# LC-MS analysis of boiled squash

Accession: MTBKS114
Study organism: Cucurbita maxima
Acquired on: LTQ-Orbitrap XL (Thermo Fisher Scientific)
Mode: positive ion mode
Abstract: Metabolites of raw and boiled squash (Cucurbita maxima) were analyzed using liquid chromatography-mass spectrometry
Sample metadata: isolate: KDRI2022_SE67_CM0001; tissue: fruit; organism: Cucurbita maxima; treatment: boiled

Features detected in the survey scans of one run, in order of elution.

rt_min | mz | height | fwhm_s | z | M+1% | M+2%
36.20 | 102.091 | 1.9e5 | 53 | - | - | -
36.31 | 694.401 | 2.1e5 | 10 | 1 | 31 | 9
36.31 | 722.432 | 7.0e4 | 10 | 1 | 36 | -
36.54 | 235.169 | 8.5e4 | 31 | - | - | -
36.57 | 235.175 | 2.2e5 | 23 | - | - | -
36.57 | 235.186 | 1.8e5 | 8 | - | - | -
36.59 | 858.470 | 1.2e5 | 10 | 1 | 40 | -
36.59 | 294.255 | 7.7e4 | 8 | - | - | -
36.64 | 404.207 | 4.7e5 | 10 | 1 | 21 | 2
36.64 | 387.180 | 4.7e5 | 10 | 1 | 19 | -
36.64 | 425.136 | 4.5e5 | 11 | 1 | 23 | 7
36.64 | 762.211 | 2.4e5 | 11 | 1 | 47 | 95
36.64 | 811.309 | 1.9e5 | 8 | 1 | 54 | 9
36.64 | 322.295 | 1.9e5 | 21 | 1 | 16 | -
36.64 | 460.269 | 1.4e5 | 11 | 1 | 29 | -
36.64 | 445.233 | 1.3e5 | 11 | 1 | 27 | -
36.64 | 795.335 | 9.2e4 | 8 | 1 | 47 | -
36.64 | 766.204 | 8.3e4 | 11 | 1 | 36 | -
36.64 | 621.353 | 8.2e4 | 11 | 1 | 48 | -
36.70 | 294.250 | 5.7e4 | 12 | - | - | -
36.72 | 271.188 | 5.0e5 | 20 | 1 | 13 | -
36.72 | 173.154 | 1.6e5 | 20 | 1 | 13 | -
36.75 | 266.232 | 5.6e5 | 20 | 1 | 13 | -
36.75 | 235.175 | 1.8e5 | 20 | - | - | -
36.75 | 617.420 | 6.0e4 | 12 | 1 | 42 | -
36.78 | 1068.843 | 5.9e4 | 33 | - | - | -
36.87 | 1092.318 | 9.6e4 | 10 | 1 | 21 | -
36.87 | 1092.067 | 7.2e4 | 13 | 2 | 106 | -
36.89 | 283.096 | 3.1e5 | 10 | 1 | 15 | -
36.92 | 158.154 | 2.0e5 | 15 | 1 | 10 | -
36.98 | 353.269 | 6.0e4 | 12 | - | - | -
37.00 | 694.401 | 2.5e5 | 10 | 1 | 34 | -
37.00 | 722.432 | 7.9e4 | 8 | 1 | 42 | -
37.00 | 699.356 | 7.4e4 | 10 | 1 | 48 | -
37.06 | 235.175 | 1.9e5 | 22 | - | - | -
37.31 | 476.277 | 3.6e5 | 10 | 1 | 23 | -
37.33 | 146.980 | 3.5e5 | 66 | - | - | -
37.36 | 610.211 | 7.8e4 | 457 | - | - | -
37.36 | 235.193 | 6.5e4 | 31 | - | - | -
37.39 | 612.208 | 7.2e4 | 483 | - | - | -
37.45 | 378.044 | 6.1e4 | 15 | - | - | -
37.50 | 235.185 | 2.5e5 | 51 | - | - | -
37.50 | 235.174 | 2.2e5 | 20 | - | - | -
37.50 | 432.238 | 6.5e4 | 10 | 1 | 25 | -
37.50 | 380.042 | 5.8e4 | 228 | - | - | -
37.53 | 1308.768 | 6.8e4 | 95 | - | - | -
37.56 | 615.498 | 1.1e5 | 105 | - | - | -
37.58 | 1264.714 | 8.6e4 | 107 | - | - | -
37.64 | 1285.692 | 1.1e5 | 117 | - | - | -
37.69 | 1263.711 | 1.3e5 | 97 | - | - | -
37.72 | 235.169 | 8.2e4 | 51 | - | - | -
37.75 | 1280.737 | 3.3e5 | 115 | - | - | -
37.75 | 1282.744 | 9.5e4 | 112 | - | - | -
37.78 | 1286.696 | 6.8e4 | 112 | - | - | -
37.80 | 1270.711 | 1.9e5 | 18 | 3 | 242 | -
37.80 | 953.535 | 6.4e4 | 16 | 2 | 109 | -
37.80 | 953.786 | 5.9e4 | 18 | 2 | 77 | -
37.91 | 498.259 | 6.9e4 | 10 | 1 | 25 | -
38.00 | 235.175 | 2.0e5 | 67 | - | - | -
38.00 | 235.175 | 1.8e5 | 44 | - | - | -
38.08 | 146.980 | 4.0e5 | 30 | - | - | -
38.08 | 1281.740 | 2.4e5 | 120 | - | - | -
38.08 | 304.300 | 1.0e5 | 8 | 1 | 18 | -
38.08 | 1149.764 | 8.8e4 | 453 | - | - | -
38.10 | 599.409 | 6.0e5 | 16 | 1 | 41 | 9
38.13 | 378.045 | 6.0e4 | 15 | - | - | -
38.27 | 1148.761 | 2.9e5 | 421 | - | - | -
38.32 | 235.191 | 7.7e4 | 41 | 1 | 12 | -
38.41 | 615.404 | 1.2e5 | 15 | 1 | 43 | -
38.43 | 292.248 | 9.1e4 | 15 | 1 | 14 | -
38.46 | 696.417 | 1.9e5 | 10 | 1 | 37 | -
38.46 | 701.372 | 5.8e4 | 11 | 1 | 45 | -
38.57 | 518.324 | 5.3e5 | 13 | 1 | 26 | 4
38.68 | 378.045 | 6.5e4 | 28 | - | - | -
38.73 | 235.175 | 2.3e5 | 26 | - | - | -
38.84 | 327.008 | 1.6e5 | 20 | 1 | 8 | 101
38.92 | 235.175 | 2.3e5 | 13 | - | - | -
38.92 | 235.191 | 8.9e4 | 57 | 1 | 14 | -
39.03 | 236.178 | 1.6e5 | 277 | - | - | -
39.09 | 235.168 | 8.8e4 | 8 | - | - | -
39.11 | 469.354 | 1.8e5 | 630 | - | - | -
39.14 | 146.980 | 4.0e5 | 51 | - | - | -
39.14 | 376.047 | 6.5e4 | 19 | - | - | -
39.17 | 235.185 | 2.4e5 | 28 | - | - | -
39.17 | 235.175 | 2.0e5 | 18 | - | - | -
39.20 | 696.417 | 2.6e5 | 10 | 1 | 37 | 8
39.20 | 701.372 | 1.1e5 | 10 | 1 | 32 | -
39.20 | 679.390 | 7.0e4 | 10 | 1 | 29 | -
39.20 | 724.448 | 6.3e4 | 10 | 1 | 43 | -
39.25 | 599.409 | 1.7e5 | 24 | 1 | 37 | 11
39.27 | 540.306 | 8.5e4 | 13 | 1 | 36 | -
39.27 | 378.045 | 6.3e4 | 32 | - | - | -
39.38 | 404.319 | 8.0e4 | 425 | - | - | -
39.41 | 297.112 | 1.1e5 | 16 | - | - | -
39.41 | 322.274 | 6.7e4 | 11 | 1 | 18 | -
39.55 | 235.185 | 2.2e5 | 62 | 1 | 20 | -
39.55 | 235.175 | 2.0e5 | 21 | - | - | -
39.57 | 235.168 | 7.5e4 | 23 | - | - | -
39.65 | 209.190 | 9.3e4 | 23 | 1 | 12 | -
39.74 | 567.420 | 5.7e4 | 91 | 1 | 47 | -
39.95 | 235.174 | 2.2e5 | 44 | - | - | -
40.03 | 315.253 | 1.2e5 | 10 | - | - | -
40.06 | 297.242 | 6.4e4 | 10 | - | - | -
40.09 | 1102.820 | 2.4e5 | 15 | 1 | 18 | -
40.09 | 1102.570 | 1.9e5 | 15 | 2 | 113 | -
40.09 | 1103.322 | 1.5e5 | 13 | - | - | -
40.09 | 1102.319 | 8.6e4 | 13 | - | - | -
40.12 | 1469.423 | 1.5e5 | 13 | 3 | 209 | -
40.28 | 288.253 | 4.8e5 | 11 | 1 | 17 | -
40.36 | 500.275 | 1.6e5 | 13 | 1 | 23 | -
40.41 | 235.186 | 2.2e5 | 69 | - | - | -
40.41 | 343.266 | 1.4e5 | 61 | 1 | 23 | -
40.44 | 383.259 | 6.0e4 | 31 | 1 | 23 | -
40.47 | 102.091 | 2.0e5 | 297 | - | - | -
40.47 | 360.311 | 8.7e4 | 11 | 1 | 23 | -
40.47 | 127.039 | 7.1e4 | 710 | - | - | -
40.57 | 235.175 | 2.2e5 | 50 | - | - | -
40.71 | 372.347 | 1.5e5 | 10 | 1 | 20 | -
40.73 | 235.185 | 2.4e5 | 74 | - | - | -
40.73 | 378.044 | 6.6e4 | 24 | - | - | -
40.76 | 818.412 | 1.3e5 | 1522 | - | - | -
40.79 | 146.980 | 4.3e5 | 102 | - | - | -
40.79 | 532.348 | 2.4e5 | 10 | 1 | 27 | -
40.79 | 537.303 | 1.4e5 | 11 | 1 | 32 | -
40.79 | 353.269 | 7.4e4 | 11 | 1 | 25 | -
40.81 | 497.311 | 1.2e5 | 11 | 1 | 25 | -
40.84 | 194.118 | 1.2e5 | 13 | - | - | -
40.84 | 235.191 | 9.2e4 | 53 | 1 | 15 | -
40.92 | 546.278 | 6.5e4 | 320 | - | - | -
40.97 | 672.417 | 8.8e4 | 11 | 1 | 27 | -
41.00 | 102.128 | 2.9e5 | 39 | - | - | -
41.00 | 818.914 | 9.6e4 | 1663 | - | - | -
41.03 | 332.331 | 1.2e5 | 10 | 1 | 25 | -
41.05 | 146.980 | 4.4e5 | 37 | - | - | -
41.05 | 235.175 | 2.3e5 | 18 | - | - | -
41.13 | 545.944 | 7.1e4 | 324 | - | - | -
41.27 | 676.491 | 1.6e5 | 308 | 1 | 42 | -
41.30 | 377.337 | 3.1e5 | 11 | 1 | 23 | -
41.30 | 332.279 | 2.2e5 | 11 | 1 | 18 | -
41.30 | 235.193 | 8.3e4 | 6 | - | - | -
41.32 | 354.261 | 9.9e4 | 11 | 1 | 24 | -
41.38 | 288.253 | 2.0e5 | 10 | 1 | 19 | -
41.38 | 353.269 | 1.0e5 | 11 | 1 | 25 | -
41.38 | 333.311 | 1.0e5 | 11 | 1 | 22 | -
41.38 | 310.235 | 7.4e4 | 11 | - | - | -
41.40 | 532.348 | 2.0e5 | 10 | 1 | 32 | 6
41.40 | 537.303 | 1.4e5 | 10 | 1 | 25 | -
41.46 | 421.363 | 2.0e5 | 11 | 1 | 26 | -
41.46 | 376.306 | 8.3e4 | 13 | 1 | 21 | -
41.46 | 542.322 | 6.2e4 | 16 | 1 | 32 | -
41.46 | 378.045 | 5.8e4 | 48 | - | - | -
41.51 | 235.191 | 8.1e4 | 50 | - | - | -
41.59 | 235.185 | 2.1e5 | 47 | - | - | -
41.67 | 145.050 | 1.6e5 | 909 | - | - | -
41.67 | 551.351 | 1.2e5 | 157 | 2 | 60 | -
41.70 | 146.980 | 4.5e5 | 18 | - | - | -
41.70 | 358.368 | 9.5e4 | 11 | 1 | 21 | -
41.73 | 599.409 | 2.9e5 | 19 | 1 | 48 | 12
41.81 | 146.980 | 4.7e5 | 14 | - | - | -
41.81 | 235.168 | 7.1e4 | 31 | - | - | -
41.94 | 235.175 | 2.0e5 | 99 | - | - | -
41.97 | 498.319 | 1.1e5 | 14 | 1 | 30 | -
42.10 | 102.091 | 2.1e5 | 170 | - | - | -
42.13 | 170.096 | 2.6e5 | 8 | - | - | -
42.15 | 235.169 | 8.0e4 | 38 | - | - | -
42.15 | 467.277 | 7.7e4 | 32 | 1 | 28 | -
42.23 | 485.287 | 1.7e5 | 32 | - | - | -
42.23 | 341.251 | 9.1e4 | 354 | - | - | -
42.23 | 313.274 | 6.4e4 | 26 | - | - | -
42.26 | 507.269 | 6.8e4 | 35 | - | - | -
42.29 | 213.148 | 2.7e5 | 13 | 1 | 14 | -
42.29 | 235.185 | 2.6e5 | 65 | - | - | -
42.29 | 235.176 | 1.8e5 | 30 | - | - | -
42.31 | 542.322 | 1.9e5 | 13 | 1 | 20 | -
42.37 | 535.270 | 6.1e4 | 14 | - | - | -
42.45 | 146.980 | 4.4e5 | 11 | - | - | -
42.47 | 476.275 | 2.9e5 | 13 | 1 | 22 | -
42.47 | 907.579 | 9.7e4 | 10 | 1 | 39 | -
42.47 | 381.243 | 9.4e4 | 315 | - | - | -
42.47 | 1037.058 | 6.4e4 | 11 | 2 | 81 | -
42.50 | 102.128 | 2.6e5 | 104 | - | - | -
42.50 | 235.169 | 7.8e4 | 39 | - | - | -
42.66 | 146.980 | 4.5e5 | 17 | - | - | -
42.68 | 235.192 | 7.4e4 | 11 | - | - | -
42.76 | 235.171 | 1.0e5 | 32 | - | - | -
42.81 | 235.176 | 1.8e5 | 9 | - | - | -
42.86 | 480.308 | 3.6e5 | 13 | 1 | 24 | 4
42.89 | 541.281 | 4.7e5 | 583 | 1 | 3 | -
42.97 | 146.980 | 5.0e5 | 13 | - | - | -
43.05 | 235.175 | 2.0e5 | 18 | - | - | -
43.05 | 378.045 | 6.2e4 | 128 | - | - | -
43.08 | 235.187 | 1.7e5 | 21 | 1 | 10 | -
43.10 | 235.167 | 5.8e4 | 10 | - | - | -
43.34 | 534.364 | 2.1e5 | 13 | 1 | 26 | -
43.37 | 235.175 | 2.4e5 | 22 | - | - | -
43.37 | 539.319 | 1.8e5 | 11 | 1 | 26 | -
43.37 | 499.326 | 1.2e5 | 10 | 1 | 35 | -
43.37 | 355.284 | 9.4e4 | 10 | 1 | 18 | -
43.42 | 235.187 | 1.2e5 | 5 | - | - | -
43.45 | 235.192 | 1.0e5 | 25 | - | - | -
